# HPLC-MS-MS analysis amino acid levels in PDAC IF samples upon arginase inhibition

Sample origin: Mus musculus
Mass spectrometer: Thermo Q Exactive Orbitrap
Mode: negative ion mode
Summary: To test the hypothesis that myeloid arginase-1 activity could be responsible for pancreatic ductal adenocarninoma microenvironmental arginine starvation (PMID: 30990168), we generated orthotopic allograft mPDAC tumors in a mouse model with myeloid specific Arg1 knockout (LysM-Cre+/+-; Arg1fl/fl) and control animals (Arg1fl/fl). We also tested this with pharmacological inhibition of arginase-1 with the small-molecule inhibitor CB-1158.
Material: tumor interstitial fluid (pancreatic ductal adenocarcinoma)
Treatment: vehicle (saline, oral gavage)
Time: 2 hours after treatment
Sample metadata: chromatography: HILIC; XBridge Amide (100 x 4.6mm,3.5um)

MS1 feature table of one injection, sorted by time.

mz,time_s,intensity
321.0831,398,3.5e4
157.0446,398,3.2e4
151.0613,399,5.5e5
245.0302,399,2.1e5
201.1133,399,1.4e5
141.0113,399,1.1e5
280.0675,399,7.0e4
396.9835,399,5.9e4
174.9926,399,5.0e4
305.0126,399,5.0e4
320.9970,399,5.0e4
191.0732,399,4.3e4
146.9083,399,3.2e4
233.1547,399,3.2e4
191.1077,399,2.3e4
314.9802,401,2.2e5
267.1085,401,2.2e5
142.9753,401,1.3e5
253.0312,401,1.1e5
254.9679,401,9.5e4
262.0567,401,7.7e4
156.0052,401,3.5e4
140.9555,401,3.5e4
264.0441,401,3.5e4
207.0876,401,3.4e4
141.0635,401,3.1e4
75.0219,401,3.0e4
135.0129,401,2.9e4
158.9891,402,8.6e5
201.0257,402,7.6e5
134.0473,402,2.8e5
281.0513,402,2.2e5
177.0405,402,2.2e5
299.0065,402,2.0e5
329.0629,402,2.0e5
167.8777,402,2.0e5
120.0384,402,1.8e5
195.0874,402,1.8e5
169.8777,402,1.7e5
238.0488,402,1.5e5
141.0115,402,1.1e5
210.9905,402,1.1e5
203.0232,402,1.0e5
304.0631,402,9.6e4
202.0723,402,9.2e4
207.0510,402,7.7e4
135.0662,402,5.7e4
245.0125,402,5.5e4
171.0431,402,4.6e4
350.0553,402,4.6e4
240.0459,402,4.5e4
287.0021,402,4.5e4
180.0879,402,4.2e4
120.0166,402,3.5e4
140.9983,402,3.2e4
311.0522,404,3.8e5
326.1108,404,3.2e5
302.0662,404,2.5e5
146.0282,404,2.4e5
223.0201,404,2.0e5
93.0458,404,1.6e5
238.9939,404,1.6e5
147.0664,404,1.1e5
320.0449,404,8.7e4
113.0357,404,8.4e4
110.0248,404,7.7e4
266.0891,404,6.5e4
138.0330,404,6.4e4
338.0555,404,5.9e4
187.0015,404,5.1e4
180.0419,404,3.3e4
119.0394,404,3.0e4
180.0378,404,2.4e4
303.0835,405,7.2e5
306.0580,405,2.5e5
217.0343,405,2.1e5
127.0014,405,1.9e5
233.0081,405,1.5e5
341.0397,405,8.6e4
178.0181,405,8.0e4
138.0562,405,7.6e4
321.1477,405,7.4e4
89.0017,405,6.6e4
61.0202,405,4.7e4
236.9711,405,4.6e4
143.9915,405,4.4e4
168.0139,405,4.4e4
200.0564,405,4.2e4
150.0352,405,3.8e4
185.1183,405,3.4e4
125.0434,405,3.2e4
311.2957,405,2.7e4
136.0284,406,2.2e5
208.9642,406,1.4e5
192.9899,406,1.2e5
186.1136,406,8.6e4
196.0287,406,8.6e4
85.9999,406,6.0e4
92.0256,406,5.0e4
325.0655,406,4.3e4
